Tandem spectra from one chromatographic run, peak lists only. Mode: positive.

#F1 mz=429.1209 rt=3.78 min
STRONG, > 33 % at m/z 188.117; 427.127; 429.123.
MEDIUM, 8–33 % at m/z 115.048; 137.046; 158.060; 189.122; 284.120; 297.107; 316.082; 360.156; 372.140; 395.840; 408.914.

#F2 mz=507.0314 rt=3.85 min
STRONG, > 33 % at m/z 505.040; 507.038.
MEDIUM, 8–33 % at m/z 109.101; 194.102; 217.078; 226.012; 239.085; 256.061; 272.090; 311.022; 323.220; 365.379; 411.086; 452.160.

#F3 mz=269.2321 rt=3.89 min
STRONG, > 33 % at m/z 114.102; 209.201; 210.182.
MEDIUM, 8–33 % at m/z 97.103; 98.106; 111.116; 112.094; 114.075; 120.051; 127.052; 136.014; 168.138; 193.902; 211.193.

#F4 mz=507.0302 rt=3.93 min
STRONG, > 33 % at m/z 507.034.
MEDIUM, 8–33 % at m/z 505.035.
WEAK, ≤ 8 % at m/z 121.083; 217.192; 254.005; 266.024; 268.025; 279.147; 288.139; 309.969; 337.178; 447.402; 490.016; 492.024.

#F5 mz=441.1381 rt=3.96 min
STRONG, > 33 % at m/z 188.117; 202.135; 203.134; 441.141.
MEDIUM, 8–33 % at m/z 62.964; 162.053; 165.127; 195.140; 249.112; 279.899; 289.144; 347.190; 359.242; 362.226.

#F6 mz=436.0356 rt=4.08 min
STRONG, > 33 % at m/z 137.046; 228.013; 229.021.
MEDIUM, 8–33 % at m/z 129.056; 131.019; 138.045; 143.013; 157.014; 195.035; 196.036; 197.048; 207.018; 260.999; 274.030.

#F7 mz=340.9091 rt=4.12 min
STRONG, > 33 % at m/z 181.075; 261.997; 338.913; 340.909.
MEDIUM, 8–33 % at m/z 109.103; 180.064; 183.116; 216.091; 259.987; 260.981; 323.891; 324.207; 325.888; 327.881.

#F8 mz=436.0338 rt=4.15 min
STRONG, > 33 % at m/z 229.018.
MEDIUM, 8–33 % at m/z 127.039; 137.045; 163.062; 195.040; 197.050; 227.057; 319.919; 323.095; 336.868; 357.776; 358.067; 419.469; 434.218.

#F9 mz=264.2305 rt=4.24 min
STRONG, > 33 % at m/z 264.233.
MEDIUM, 8–33 % at m/z 122.987; 128.075; 139.005; 144.993; 147.054; 153.070; 161.961; 173.127; 175.141; 183.010; 198.945; 229.083; 231.105.

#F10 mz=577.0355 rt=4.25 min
STRONG, > 33 % at m/z 249.995; 250.999; 379.056; 425.049; 577.029.
MEDIUM, 8–33 % at m/z 186.048; 251.990; 273.101; 287.023; 303.036; 322.951; 330.857; 381.044; 381.702.

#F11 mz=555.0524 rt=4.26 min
STRONG, > 33 % at m/z 137.045; 156.975; 195.033; 207.011; 228.010; 229.021; 238.984.
MEDIUM, 8–33 % at m/z 136.039; 138.969; 144.979; 159.014; 190.983; 197.047; 230.018.

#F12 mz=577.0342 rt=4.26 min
STRONG, > 33 % at m/z 249.993; 379.047; 577.036.
MEDIUM, 8–33 % at m/z 186.053; 217.104; 218.023; 251.001; 251.993; 260.937; 284.026; 303.035; 354.175; 380.054; 430.910.

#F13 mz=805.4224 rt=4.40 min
STRONG, > 33 % at m/z 769.401; 770.403.
MEDIUM, 8–33 % at m/z 175.068; 197.066; 229.023; 238.983; 306.978; 403.052; 404.908; 614.209; 659.575; 741.411; 771.406; 787.405.

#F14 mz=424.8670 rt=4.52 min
STRONG, > 33 % at m/z 301.898; 312.909; 314.908; 344.941; 391.827; 393.825; 395.825.
MEDIUM, 8–33 % at m/z 155.072; 299.899; 303.898; 313.912; 392.841; 394.829; 408.278.

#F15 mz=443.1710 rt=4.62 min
STRONG, > 33 % at m/z 443.171.
MEDIUM, 8–33 % at m/z 111.091; 145.103; 165.058; 203.047; 303.095; 307.141; 308.147; 329.106; 349.151; 358.122; 385.126; 387.125; 395.826.

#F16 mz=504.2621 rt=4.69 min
STRONG, > 33 % at m/z 504.266.
WEAK, ≤ 8 % at m/z 117.068; 159.117; 189.116; 189.168; 194.019; 196.173; 203.164; 254.951; 337.262; 341.990; 374.228; 460.297; 487.251.

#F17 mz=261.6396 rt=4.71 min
STRONG, > 33 % at m/z 113.987; 127.030; 138.994; 145.022; 145.043; 151.078; 156.077; 174.147; 206.024; 211.074; 222.097; 224.119; 231.143; 235.128.

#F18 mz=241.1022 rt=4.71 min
STRONG, > 33 % at m/z 102.953; 104.969; 122.979; 233.087.
MEDIUM, 8–33 % at m/z 100.938; 114.959; 159.967; 162.073; 165.056; 183.109; 187.041; 205.056; 219.072; 230.108.

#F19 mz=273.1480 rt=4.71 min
STRONG, > 33 % at m/z 101.937; 107.084; 139.048; 185.100; 189.124; 191.964; 197.114; 207.087; 212.160; 213.137; 214.121; 235.119; 244.125; 271.191.

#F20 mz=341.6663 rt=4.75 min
STRONG, > 33 % at m/z 104.109; 119.083; 132.102.
MEDIUM, 8–33 % at m/z 105.112; 133.103; 146.110; 155.084; 173.077; 189.913; 216.170; 223.097; 248.061; 252.001; 281.063.

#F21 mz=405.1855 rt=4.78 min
STRONG, > 33 % at m/z 328.150; 405.189.
MEDIUM, 8–33 % at m/z 129.070; 151.078; 156.081; 178.167; 235.098; 261.159; 289.117; 296.106; 396.173; 403.172; 403.214; 403.275.

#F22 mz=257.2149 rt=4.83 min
STRONG, > 33 % at m/z 132.103.
MEDIUM, 8–33 % at m/z 96.088; 112.035; 125.035; 140.925; 154.997; 162.094; 170.935; 170.963; 188.036; 189.036; 199.041; 237.055; 241.875.

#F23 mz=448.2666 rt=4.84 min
STRONG, > 33 % at m/z 448.271.
MEDIUM, 8–33 % at m/z 114.056; 131.081; 146.117; 203.121; 240.024; 248.067; 271.051; 280.156; 302.171; 345.226; 346.110; 406.263; 421.114.

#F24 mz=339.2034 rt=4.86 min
STRONG, > 33 % at m/z 95.086; 103.055; 120.091; 127.025; 137.928; 138.019; 140.049; 209.159; 227.114; 239.115; 249.062; 255.141; 279.181; 280.196.

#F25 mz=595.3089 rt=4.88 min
STRONG, > 33 % at m/z 593.286; 595.312.
MEDIUM, 8–33 % at m/z 104.108; 143.116; 179.064; 257.055; 298.154; 298.257; 342.137; 393.302; 479.907; 488.209; 527.293; 544.226.

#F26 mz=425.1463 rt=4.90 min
STRONG, > 33 % at m/z 224.067.
MEDIUM, 8–33 % at m/z 173.098; 178.122; 182.070; 225.073; 254.046; 390.221; 391.229; 392.233; 393.227; 406.156; 408.227; 409.236; 411.244.

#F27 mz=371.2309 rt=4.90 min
STRONG, > 33 % at m/z 170.057; 353.227; 371.232.
MEDIUM, 8–33 % at m/z 148.008; 165.990; 175.964; 190.058; 216.059; 237.043; 254.011; 294.161; 296.024; 312.076; 354.214.

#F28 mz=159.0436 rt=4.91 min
STRONG, > 33 % at m/z 115.054; 142.066.
MEDIUM, 8–33 % at m/z 91.057; 110.976; 112.005; 119.018; 135.048; 140.049; 143.080; 144.041; 145.056; 145.072; 146.080; 157.061.

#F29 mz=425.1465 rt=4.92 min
STRONG, > 33 % at m/z 224.069; 390.212; 391.220; 392.228; 408.232.
MEDIUM, 8–33 % at m/z 133.100; 167.002; 311.065; 343.250; 365.186; 368.137; 386.148; 410.238; 422.147.

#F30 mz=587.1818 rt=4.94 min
STRONG, > 33 % at m/z 587.184.
MEDIUM, 8–33 % at m/z 109.101; 123.944; 183.102; 221.126; 227.159; 230.126; 249.162; 289.158; 291.171; 298.183; 373.162; 468.195; 527.343.

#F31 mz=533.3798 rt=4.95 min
STRONG, > 33 % at m/z 531.369; 533.383.
MEDIUM, 8–33 % at m/z 119.083; 137.046; 178.088; 195.109; 224.166; 348.260; 370.200; 374.174; 381.151; 397.973; 481.343; 492.042.

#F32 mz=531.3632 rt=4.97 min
STRONG, > 33 % at m/z 529.342; 531.363.
MEDIUM, 8–33 % at m/z 175.105; 179.192; 189.110; 237.152; 263.151; 321.127; 335.317; 363.226; 380.122; 417.661; 488.192; 521.287.

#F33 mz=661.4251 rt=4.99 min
STRONG, > 33 % at m/z 661.426.
MEDIUM, 8–33 % at m/z 123.117; 197.111; 205.166; 230.202; 277.093; 308.193; 316.277; 327.229; 330.669; 356.934; 416.060; 451.127; 543.321.

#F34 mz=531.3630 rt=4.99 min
STRONG, > 33 % at m/z 529.351; 531.368.
MEDIUM, 8–33 % at m/z 187.074; 197.066; 200.137; 236.155; 249.172; 262.931; 289.141; 336.101; 362.214; 384.410; 397.465; 529.210.

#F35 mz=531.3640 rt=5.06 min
STRONG, > 33 % at m/z 529.351; 531.364.
MEDIUM, 8–33 % at m/z 175.075; 205.194; 289.205; 370.709; 391.087; 414.199; 427.673; 453.296; 468.122; 472.322; 529.287; 529.443.

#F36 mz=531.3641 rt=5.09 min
STRONG, > 33 % at m/z 152.053; 361.123; 529.349; 531.369.
MEDIUM, 8–33 % at m/z 135.122; 196.045; 227.126; 248.111; 289.206; 310.152; 339.232; 350.895; 428.155; 480.278.

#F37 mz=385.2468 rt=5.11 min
STRONG, > 33 % at m/z 385.250.
MEDIUM, 8–33 % at m/z 85.011; 95.061; 109.064; 112.086; 117.070; 165.069; 177.059; 183.121; 187.074; 188.096; 256.153; 259.024; 327.175.

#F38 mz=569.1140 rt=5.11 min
STRONG, > 33 % at m/z 97.032; 131.049; 166.017; 171.079; 202.049; 244.023; 251.002; 253.004; 390.035; 392.030.
MEDIUM, 8–33 % at m/z 183.042; 225.051; 327.128; 407.051.

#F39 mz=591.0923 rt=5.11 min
STRONG, > 33 % at m/z 367.072; 368.077.
MEDIUM, 8–33 % at m/z 184.067; 205.018; 308.035; 341.099; 429.050.
WEAK, ≤ 8 % at m/z 216.103; 291.151; 342.094; 446.268; 532.054; 589.368; 591.100.

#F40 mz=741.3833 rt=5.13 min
STRONG, > 33 % at m/z 481.361; 482.367; 499.377.
MEDIUM, 8–33 % at m/z 227.189; 249.143; 264.064; 264.997; 348.073; 355.176; 363.684; 424.349; 500.380; 501.387; 505.782.

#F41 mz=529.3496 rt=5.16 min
STRONG, > 33 % at m/z 529.353.
MEDIUM, 8–33 % at m/z 377.194; 527.333.
WEAK, ≤ 8 % at m/z 169.131; 213.036; 218.082; 224.104; 235.128; 313.047; 330.839; 346.880; 353.255; 375.106; 433.682.

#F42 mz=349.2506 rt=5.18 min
STRONG, > 33 % at m/z 100.113; 121.103; 139.079; 145.063; 146.117; 171.117; 255.036; 271.106.
MEDIUM, 8–33 % at m/z 97.105; 121.085; 149.098; 222.097; 315.212; 334.196.

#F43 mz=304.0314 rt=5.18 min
STRONG, > 33 % at m/z 117.072; 120.060; 121.103; 147.084; 155.085; 157.048; 167.041; 173.035; 179.016; 181.093; 182.110; 192.022; 192.075; 257.151.

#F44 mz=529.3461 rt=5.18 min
STRONG, > 33 % at m/z 529.349.
MEDIUM, 8–33 % at m/z 134.113; 143.049; 201.045; 216.993; 249.181; 303.192; 357.028; 362.183; 396.169; 424.174; 510.354; 526.156; 527.339.

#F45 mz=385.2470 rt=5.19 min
STRONG, > 33 % at m/z 385.248.
MEDIUM, 8–33 % at m/z 129.070; 145.060; 151.119; 158.105; 159.055; 182.088; 183.124; 217.082; 228.072; 236.167; 259.015; 353.218; 367.238.

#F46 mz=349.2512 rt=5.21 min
STRONG, > 33 % at m/z 100.131; 104.973; 125.106; 129.069; 154.074; 158.999; 159.074; 233.110; 249.099; 275.056; 289.229; 331.237; 334.323; 347.218.

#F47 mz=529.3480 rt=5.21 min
STRONG, > 33 % at m/z 527.337; 529.348.
MEDIUM, 8–33 % at m/z 131.092; 137.140; 149.096; 164.068; 196.036; 201.047; 232.154; 314.196; 318.135; 419.334; 443.116; 527.417.

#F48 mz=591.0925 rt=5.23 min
STRONG, > 33 % at m/z 367.076.
MEDIUM, 8–33 % at m/z 171.114; 181.074; 205.021; 218.132; 247.029; 308.025; 313.152; 341.096; 360.181; 368.071; 429.044; 588.346; 589.352.

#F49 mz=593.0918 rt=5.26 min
STRONG, > 33 % at m/z 367.076.
MEDIUM, 8–33 % at m/z 116.107; 177.172; 184.072; 199.088; 223.032; 245.113; 341.089; 342.107; 365.230; 368.069; 433.223; 490.312; 523.214.

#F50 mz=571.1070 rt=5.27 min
STRONG, > 33 % at m/z 171.079; 201.046; 226.041; 253.004; 390.024; 392.018; 407.059; 408.065; 409.055; 452.065; 464.975; 473.077; 569.191; 569.297.

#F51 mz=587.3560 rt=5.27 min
STRONG, > 33 % at m/z 525.317; 585.338; 587.351.
MEDIUM, 8–33 % at m/z 191.088; 287.080; 325.194; 367.074; 389.224; 435.271; 526.323; 527.339; 531.359; 569.352; 574.297.

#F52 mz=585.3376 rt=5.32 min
STRONG, > 33 % at m/z 525.315; 585.336.
MEDIUM, 8–33 % at m/z 135.117; 148.952; 161.018; 165.084; 194.113; 301.041; 308.196; 355.139; 365.052; 440.301; 554.366; 569.349.

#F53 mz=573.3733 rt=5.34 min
STRONG, > 33 % at m/z 277.174; 573.382.
MEDIUM, 8–33 % at m/z 183.051; 185.038; 200.069; 279.084; 292.211; 325.173; 325.255; 381.214; 427.290; 513.361; 571.292; 571.362.

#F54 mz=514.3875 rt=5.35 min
STRONG, > 33 % at m/z 455.314; 456.317.
MEDIUM, 8–33 % at m/z 123.119; 147.117; 149.097; 165.125; 192.102; 247.190; 251.180; 269.212; 329.201; 385.061; 456.270; 457.323.

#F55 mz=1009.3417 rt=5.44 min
STRONG, > 33 % at m/z 325.113.
MEDIUM, 8–33 % at m/z 145.049; 163.060; 326.116; 487.169.
WEAK, ≤ 8 % at m/z 289.092; 327.124; 488.175.

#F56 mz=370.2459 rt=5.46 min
STRONG, > 33 % at m/z 232.107; 233.057; 233.113; 234.107; 269.118.
MEDIUM, 8–33 % at m/z 137.060; 157.098; 199.114; 204.047; 218.038; 250.084; 264.094; 338.287; 351.237.

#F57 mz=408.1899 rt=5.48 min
STRONG, > 33 % at m/z 93.073; 107.089; 149.134; 157.136; 183.100; 183.155; 221.064; 233.061; 238.126; 242.052; 255.046; 272.065; 405.077; 406.229.

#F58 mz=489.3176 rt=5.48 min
STRONG, > 33 % at m/z 459.306; 489.321.
MEDIUM, 8–33 % at m/z 95.086; 125.097; 138.966; 145.049; 147.079; 177.062; 257.139; 295.973; 325.116; 460.322; 474.335; 477.316.

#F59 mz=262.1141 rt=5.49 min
STRONG, > 33 % at m/z 97.031; 109.103; 131.000; 147.036; 156.045; 157.096; 167.021; 187.112; 196.971; 203.022; 209.067; 221.188; 222.184; 243.093.

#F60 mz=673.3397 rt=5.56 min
STRONG, > 33 % at m/z 673.343.
MEDIUM, 8–33 % at m/z 131.005; 309.142; 323.109; 338.914; 358.224; 373.230; 387.083; 387.310; 408.157; 453.111; 454.151; 459.686; 671.411.

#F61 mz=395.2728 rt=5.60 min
STRONG, > 33 % at m/z 113.060; 197.201; 283.219.
MEDIUM, 8–33 % at m/z 114.066; 198.203; 252.175; 284.224; 393.209.
WEAK, ≤ 8 % at m/z 119.089; 141.074; 207.114; 223.178; 253.184; 342.159.

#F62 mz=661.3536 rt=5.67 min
STRONG, > 33 % at m/z 661.361.
MEDIUM, 8–33 % at m/z 186.071; 204.087; 275.991; 403.111; 403.171; 443.317; 553.232; 659.420.
WEAK, ≤ 8 % at m/z 149.132; 150.133; 445.108; 471.763; 473.299.

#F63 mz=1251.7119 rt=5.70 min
STRONG, > 33 % at m/z 637.357; 638.360.
MEDIUM, 8–33 % at m/z 639.369.

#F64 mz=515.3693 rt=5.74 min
STRONG, > 33 % at m/z 513.354; 515.370.
WEAK, ≤ 8 % at m/z 124.046; 184.072; 199.146; 203.176; 228.047; 237.073; 299.113; 307.210; 345.236; 404.874; 455.092; 484.271.

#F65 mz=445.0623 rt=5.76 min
STRONG, > 33 % at m/z 347.092; 365.105.
MEDIUM, 8–33 % at m/z 185.042; 366.110.
WEAK, ≤ 8 % at m/z 149.018; 186.040; 203.050; 329.090; 348.099; 349.107; 367.105.

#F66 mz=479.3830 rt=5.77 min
STRONG, > 33 % at m/z 420.312; 479.383.
MEDIUM, 8–33 % at m/z 116.071; 151.138; 158.087; 163.145; 165.107; 177.000; 198.013; 236.148; 376.327; 402.300; 421.320; 433.164.

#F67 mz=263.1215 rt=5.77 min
STRONG, > 33 % at m/z 131.000; 261.129.
MEDIUM, 8–33 % at m/z 107.086; 108.091; 112.991; 141.956; 142.086; 174.107; 175.006; 177.004; 195.007; 221.036; 237.125; 254.108.

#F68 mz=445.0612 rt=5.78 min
STRONG, > 33 % at m/z 347.093; 365.105.
MEDIUM, 8–33 % at m/z 185.041; 348.103; 349.102; 366.107.
WEAK, ≤ 8 % at m/z 111.084; 119.087; 199.028; 236.151; 269.201; 393.214; 424.328; 426.322.

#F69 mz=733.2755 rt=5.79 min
STRONG, > 33 % at m/z 321.048; 334.997; 347.092; 359.001; 365.102; 461.026; 462.032; 479.039; 480.027; 733.282.
MEDIUM, 8–33 % at m/z 149.100; 298.730; 366.107; 467.046.

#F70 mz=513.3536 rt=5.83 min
STRONG, > 33 % at m/z 511.288; 513.355.
MEDIUM, 8–33 % at m/z 345.239; 373.238; 429.302; 430.306; 453.297.
WEAK, ≤ 8 % at m/z 155.091; 184.075; 327.227; 346.245; 347.246; 349.242; 494.319.

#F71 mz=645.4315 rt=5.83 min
STRONG, > 33 % at m/z 645.436.
MEDIUM, 8–33 % at m/z 333.207.
WEAK, ≤ 8 % at m/z 201.138; 262.886; 289.171; 311.152; 357.193; 359.213; 360.224; 367.143; 467.412; 513.375; 522.196; 624.830.

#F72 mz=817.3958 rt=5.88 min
STRONG, > 33 % at m/z 361.074; 773.414.
MEDIUM, 8–33 % at m/z 269.067; 270.076; 362.075; 755.390; 774.411; 775.429; 817.391.
WEAK, ≤ 8 % at m/z 137.023; 203.184; 239.229; 435.332; 753.532.

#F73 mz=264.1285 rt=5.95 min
STRONG, > 33 % at m/z 131.001; 133.101; 147.118; 262.130.
MEDIUM, 8–33 % at m/z 98.977; 119.085; 149.009; 149.142; 151.014; 156.036; 161.026; 167.023; 214.086; 219.018.

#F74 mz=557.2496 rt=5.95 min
STRONG, > 33 % at m/z 142.938; 557.252.
MEDIUM, 8–33 % at m/z 132.088; 219.118; 237.219; 309.140; 311.255; 340.200; 555.367.
WEAK, ≤ 8 % at m/z 107.084; 290.144; 407.142; 487.290; 497.377.

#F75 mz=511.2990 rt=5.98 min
STRONG, > 33 % at m/z 511.295.
MEDIUM, 8–33 % at m/z 121.098; 133.102; 181.080; 187.145; 231.098; 245.117; 280.172; 303.201; 327.224; 345.242; 411.274; 427.270; 433.272.

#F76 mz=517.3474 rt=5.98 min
STRONG, > 33 % at m/z 184.072; 515.370; 517.349.
MEDIUM, 8–33 % at m/z 163.149; 245.223; 263.233; 322.073; 337.277; 339.093; 347.172; 347.251; 377.728; 431.270; 487.344.

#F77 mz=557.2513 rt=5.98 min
STRONG, > 33 % at m/z 142.937; 557.249.
MEDIUM, 8–33 % at m/z 109.101; 144.932; 181.110; 237.224; 278.141; 311.256; 359.183; 424.141; 487.352; 502.208; 516.229; 555.370.

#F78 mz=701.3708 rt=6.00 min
STRONG, > 33 % at m/z 701.376.
MEDIUM, 8–33 % at m/z 163.065; 183.136; 203.181; 205.163; 269.224; 287.238; 288.237; 361.268.
WEAK, ≤ 8 % at m/z 105.071; 191.181; 226.952; 379.289; 539.312.

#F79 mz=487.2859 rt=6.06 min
STRONG, > 33 % at m/z 487.288.
MEDIUM, 8–33 % at m/z 104.105; 109.100; 121.107; 123.117; 149.135; 207.138; 249.200; 269.200; 307.184; 313.272.
WEAK, ≤ 8 % at m/z 173.161; 237.120; 429.326.

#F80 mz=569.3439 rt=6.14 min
STRONG, > 33 % at m/z 507.311; 508.308; 567.329; 569.346.
MEDIUM, 8–33 % at m/z 184.072; 193.011; 357.191; 509.318; 510.324; 529.341; 549.299.
WEAK, ≤ 8 % at m/z 135.110; 347.173; 385.217.

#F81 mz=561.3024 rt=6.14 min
STRONG, > 33 % at m/z 561.303.
WEAK, ≤ 8 % at m/z 185.046; 266.148; 321.169; 330.954; 347.673; 369.139; 396.180; 413.279; 463.354; 498.330; 558.386; 559.287; 559.392.

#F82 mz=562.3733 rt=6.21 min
STRONG, > 33 % at m/z 104.108; 562.374.
MEDIUM, 8–33 % at m/z 132.101.
WEAK, ≤ 8 % at m/z 105.114; 233.146; 249.090; 255.141; 257.122; 294.238; 424.239; 497.356; 558.855; 559.367; 560.377.

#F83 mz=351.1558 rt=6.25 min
STRONG, > 33 % at m/z 131.083; 133.096; 165.071; 166.079; 181.101; 349.179.
MEDIUM, 8–33 % at m/z 91.055; 105.073; 141.072; 152.090; 153.069; 154.072; 167.084; 180.090.

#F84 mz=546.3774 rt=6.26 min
STRONG, > 33 % at m/z 184.073; 546.378.
MEDIUM, 8–33 % at m/z 104.106; 236.150; 441.299.
WEAK, ≤ 8 % at m/z 99.040; 187.147; 315.195; 339.294; 442.304; 449.297; 453.181; 457.338; 544.235.

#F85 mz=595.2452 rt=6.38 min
STRONG, > 33 % at m/z 595.248.
MEDIUM, 8–33 % at m/z 264.968; 282.982; 300.989; 357.015; 367.078; 369.241; 387.242; 552.302.
WEAK, ≤ 8 % at m/z 246.963; 331.207; 375.024; 551.293; 555.358.

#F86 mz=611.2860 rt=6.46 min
STRONG, > 33 % at m/z 611.286.
MEDIUM, 8–33 % at m/z 538.259; 567.294.
WEAK, ≤ 8 % at m/z 433.160; 451.211; 493.326; 527.336; 539.262; 549.285; 550.284; 553.347; 565.283; 568.300; 569.293.

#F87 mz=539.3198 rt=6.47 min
STRONG, > 33 % at m/z 537.342; 539.327.
MEDIUM, 8–33 % at m/z 137.125; 145.102; 169.097; 190.162; 203.149; 256.216; 287.236; 349.178; 379.187; 477.299; 536.398; 537.388.

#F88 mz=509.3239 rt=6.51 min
STRONG, > 33 % at m/z 509.325.
WEAK, ≤ 8 % at m/z 104.108; 176.992; 184.072; 195.002; 269.035; 443.263; 451.296; 465.336; 491.312; 491.319; 493.337; 507.268; 507.308.

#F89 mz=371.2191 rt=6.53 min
STRONG, > 33 % at m/z 95.086; 114.971; 117.033; 134.002; 135.117; 155.044; 159.112; 171.111; 173.135; 207.114; 213.165; 218.067; 271.152; 323.087.

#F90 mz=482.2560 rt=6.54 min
STRONG, > 33 % at m/z 480.269; 482.257.
MEDIUM, 8–33 % at m/z 257.253; 313.273; 326.164; 347.222; 352.141; 372.247; 389.313; 402.205; 403.667; 480.375.
WEAK, ≤ 8 % at m/z 171.122; 280.169.

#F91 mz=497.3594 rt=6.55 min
STRONG, > 33 % at m/z 497.360.
MEDIUM, 8–33 % at m/z 495.347.
WEAK, ≤ 8 % at m/z 108.083; 124.008; 153.159; 191.105; 240.237; 252.105; 314.290; 327.224; 328.233; 347.241; 411.179; 411.290.

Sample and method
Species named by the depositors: Scleractinia
Mass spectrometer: maXis
Preparation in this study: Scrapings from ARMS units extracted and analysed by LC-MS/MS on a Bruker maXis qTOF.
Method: maXis qTOF LC-MS
Material: ARMS unit scrapings
Setting: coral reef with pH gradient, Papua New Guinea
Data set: Papua New Guinea pH gradient ARMS
Keywords: marine, coral, ARMS
